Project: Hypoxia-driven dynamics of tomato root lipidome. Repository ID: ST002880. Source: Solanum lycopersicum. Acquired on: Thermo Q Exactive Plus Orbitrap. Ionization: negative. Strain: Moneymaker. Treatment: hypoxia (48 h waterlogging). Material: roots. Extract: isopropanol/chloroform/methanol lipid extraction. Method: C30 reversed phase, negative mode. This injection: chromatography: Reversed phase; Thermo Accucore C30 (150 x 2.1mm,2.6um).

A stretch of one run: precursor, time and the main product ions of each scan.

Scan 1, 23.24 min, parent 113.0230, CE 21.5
68.994   100

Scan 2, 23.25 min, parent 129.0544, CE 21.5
53.050   21
84.896   24
85.028   100
99.924   60
101.023   40
129.054   34

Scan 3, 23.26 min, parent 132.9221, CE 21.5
100.932   6
115.919   100
116.919   5
132.922   22

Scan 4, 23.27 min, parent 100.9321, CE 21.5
83.929   1
100.932   100

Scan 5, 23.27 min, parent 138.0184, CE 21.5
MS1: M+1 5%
70.901   13
94.028   3
108.020   10
111.007   3
138.018   100

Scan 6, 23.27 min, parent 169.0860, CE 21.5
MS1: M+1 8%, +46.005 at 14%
71.048   8
97.064   8
123.080   4
125.059   11
125.096   100
169.086   44

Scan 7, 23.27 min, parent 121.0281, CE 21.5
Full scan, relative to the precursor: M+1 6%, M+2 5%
54.979   2
94.028   7
106.877   2
121.028   100

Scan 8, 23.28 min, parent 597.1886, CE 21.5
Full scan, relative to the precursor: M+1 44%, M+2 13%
69.063   5
93.946   5
100.932   19
112.984   13
115.919   41
158.974   100
238.891   5

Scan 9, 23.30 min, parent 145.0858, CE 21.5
83.049   6
99.080   4
99.924   5
100.932   39
101.059   7
101.932   4
115.919   100
116.919   11
116.927   5
145.086   5

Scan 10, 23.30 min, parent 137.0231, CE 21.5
52.991   8
93.033   86
108.020   13
137.023   100

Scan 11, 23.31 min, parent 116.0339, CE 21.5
99.924   100
100.924   5

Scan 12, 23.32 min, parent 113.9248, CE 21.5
59.049   4
68.994   100
69.998   92
97.930   13
113.925   95

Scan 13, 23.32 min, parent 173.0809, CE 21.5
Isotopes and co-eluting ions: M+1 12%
59.012   6
70.950   9
99.924   7
111.080   59
112.083   3
115.919   7
116.927   6
127.111   4
129.054   4
129.090   5
129.878   18
156.894   3
173.081   100

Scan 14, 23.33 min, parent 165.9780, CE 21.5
69.946   20
122.060   3
165.978   100

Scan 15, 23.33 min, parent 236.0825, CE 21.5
70.943   43
70.947   14
91.930   33
103.919   32
107.925   8
112.984   9
125.982   7
127.889   9
133.977   8
160.885   10
161.894   10
162.892   9
174.009   30
176.024   88
178.040   100
190.928   8
203.940   23
204.940   28
207.177   8
236.083   36

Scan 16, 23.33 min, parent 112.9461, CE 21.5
68.994   100

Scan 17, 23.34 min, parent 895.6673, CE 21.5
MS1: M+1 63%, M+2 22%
65.078   6
68.391   6
69.369   22
69.373   100
152.459   7
256.470   7
260.470   7
386.775   8

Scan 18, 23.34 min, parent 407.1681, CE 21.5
74.903   5
85.035   6
112.984   100
221.189   6

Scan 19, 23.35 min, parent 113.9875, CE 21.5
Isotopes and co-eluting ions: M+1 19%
68.994   100
69.998   69
97.930   9
113.987   20

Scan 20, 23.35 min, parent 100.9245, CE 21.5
99.924   33
100.898   1
100.924   38
100.932   100
101.023   1

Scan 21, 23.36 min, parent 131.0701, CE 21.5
59.012   9
70.001   6
78.050   7
85.064   20
87.044   82
99.924   31
113.023   9
113.925   100
131.070   36

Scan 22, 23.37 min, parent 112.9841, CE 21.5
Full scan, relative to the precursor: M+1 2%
68.994   100
112.984   11

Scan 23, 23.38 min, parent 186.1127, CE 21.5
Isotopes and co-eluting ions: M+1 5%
71.061   6
71.065   4
125.096   62
127.888   2
139.888   5
141.904   3
142.897   12
143.070   2
158.892   17
169.051   2
169.086   3
186.113   100

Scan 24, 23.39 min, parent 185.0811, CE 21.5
57.993   4
97.914   6
113.096   5
120.088   4
123.080   8
125.096   26
127.888   7
138.890   5
139.010   5
139.889   5
140.867   6
140.899   67
141.091   70
141.904   5
156.894   100
167.071   5
185.081   53

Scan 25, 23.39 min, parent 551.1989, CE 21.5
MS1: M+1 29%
68.994   6
112.984   100

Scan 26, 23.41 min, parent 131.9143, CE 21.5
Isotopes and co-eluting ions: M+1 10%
99.924   7
100.932   6
115.919   100

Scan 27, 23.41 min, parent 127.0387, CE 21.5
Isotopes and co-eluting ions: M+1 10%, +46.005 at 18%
71.014   100
83.049   65
127.039   61

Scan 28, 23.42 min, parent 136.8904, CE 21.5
93.033   26
93.044   7
136.890   100

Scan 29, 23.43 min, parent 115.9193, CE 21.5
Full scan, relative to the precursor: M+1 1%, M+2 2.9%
99.924   12
115.919   100

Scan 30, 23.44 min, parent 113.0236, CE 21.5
68.994   100

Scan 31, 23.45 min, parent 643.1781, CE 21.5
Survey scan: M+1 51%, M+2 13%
100.932   22
115.919   45
120.070   5
137.098   5
158.974   100

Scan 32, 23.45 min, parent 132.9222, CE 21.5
100.932   6
115.919   100
116.919   5
132.922   18

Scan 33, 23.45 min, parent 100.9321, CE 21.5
99.924   34
100.925   37
100.932   100
101.023   1

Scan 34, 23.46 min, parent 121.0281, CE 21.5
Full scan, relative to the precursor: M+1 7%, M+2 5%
57.350   2
63.765   2
70.539   13
94.028   6
121.028   100

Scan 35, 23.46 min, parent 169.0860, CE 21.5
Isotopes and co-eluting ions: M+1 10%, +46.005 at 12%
71.049   8
97.064   7
125.059   11
125.096   100
141.091   3
169.086   43

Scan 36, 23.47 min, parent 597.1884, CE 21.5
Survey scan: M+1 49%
53.008   3
71.050   17
75.904   3
100.932   16
112.984   15
115.919   40
158.974   100
325.941   3

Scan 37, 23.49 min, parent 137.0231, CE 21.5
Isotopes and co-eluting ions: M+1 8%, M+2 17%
93.033   92
94.029   12
108.020   12
137.023   100

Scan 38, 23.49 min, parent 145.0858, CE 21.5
83.049   12
99.080   7
99.924   5
100.932   39
101.059   14
101.932   4
115.919   100
116.919   11
116.927   4
145.086   10

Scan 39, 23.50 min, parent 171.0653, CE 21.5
60.028   6
83.049   10
99.080   8
127.075   100
127.112   22
153.091   8
164.842   7
169.130   7
171.065   53

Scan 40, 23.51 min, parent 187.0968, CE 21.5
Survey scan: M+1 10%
125.059   2
125.096   50
126.099   2
142.897   2
143.070   2
143.898   2
158.892   5
159.893   5
169.086   2
187.097   100

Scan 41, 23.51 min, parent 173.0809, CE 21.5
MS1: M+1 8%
59.012   5
70.924   8
75.007   2
111.080   57
112.084   3
115.919   2
116.927   2
127.111   4
129.054   4
129.091   6
129.878   4
173.081   100

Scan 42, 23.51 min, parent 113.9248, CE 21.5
57.033   4
68.994   100
69.998   86
97.930   7
113.925   58

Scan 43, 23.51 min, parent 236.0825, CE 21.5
67.937   8
69.943   17
69.947   81
91.930   31
103.918   17
145.929   10
170.150   8
174.009   28
176.024   86
178.040   100
201.935   8
204.939   10
206.128   9
236.084   26

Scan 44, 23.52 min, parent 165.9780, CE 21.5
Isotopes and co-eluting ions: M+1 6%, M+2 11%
71.098   11
81.061   2
107.039   2
122.061   3
165.978   100

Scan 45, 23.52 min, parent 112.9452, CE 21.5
68.994   100

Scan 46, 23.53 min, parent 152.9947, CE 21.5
78.957   11
81.033   7
109.028   15
109.065   10
125.023   6
152.995   100

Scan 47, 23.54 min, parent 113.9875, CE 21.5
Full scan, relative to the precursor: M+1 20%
68.994   100
69.998   89
97.930   5
113.988   17

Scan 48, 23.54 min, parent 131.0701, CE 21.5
85.064   33
87.044   100
99.924   16
113.023   10
113.924   11
131.070   44

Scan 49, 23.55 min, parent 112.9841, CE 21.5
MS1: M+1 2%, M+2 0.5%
68.994   100
112.984   9

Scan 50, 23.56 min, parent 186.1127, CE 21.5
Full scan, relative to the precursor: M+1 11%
61.996   2
71.061   6
71.065   4
125.096   68
143.070   2
169.086   2
186.113   100

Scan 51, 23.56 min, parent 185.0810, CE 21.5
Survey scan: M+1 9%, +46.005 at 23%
70.001   24
70.005   42
97.065   8
123.080   13
125.096   21
138.889   7
140.899   10
141.091   100
156.894   14
167.070   7
185.082   57

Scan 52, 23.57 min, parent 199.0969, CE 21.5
96.925   15
110.942   24
127.111   16
137.096   29
155.107   70
155.892   14
156.894   34
199.097   100

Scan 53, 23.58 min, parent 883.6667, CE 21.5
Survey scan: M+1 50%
61.890   78
191.158   77
220.129   75
301.266   100
402.741   76
406.859   77
593.720   71
593.826   86
715.998   82

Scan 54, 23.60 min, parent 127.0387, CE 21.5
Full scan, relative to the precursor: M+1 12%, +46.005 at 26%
71.010   46
71.014   100
83.049   63
127.039   34

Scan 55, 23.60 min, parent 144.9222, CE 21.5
62.968   6
83.049   62
88.036   6
89.941   6
99.080   28
100.932   37
101.059   84
115.919   100
115.997   8

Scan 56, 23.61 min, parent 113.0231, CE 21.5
68.994   100

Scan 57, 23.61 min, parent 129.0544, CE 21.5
50.961   21
67.899   20
85.028   100
101.023   41
129.055   34

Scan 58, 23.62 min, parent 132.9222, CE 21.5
76.898   3
115.919   100
116.919   4
132.922   16

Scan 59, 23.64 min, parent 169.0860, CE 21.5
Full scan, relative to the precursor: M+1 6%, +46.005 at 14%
55.017   3
71.049   10
83.049   4
97.064   7
125.060   10
125.096   100
126.099   4
159.111   3
169.086   46

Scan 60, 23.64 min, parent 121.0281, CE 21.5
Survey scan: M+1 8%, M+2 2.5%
91.903   3
93.128   2
94.028   7
96.008   3
121.028   100
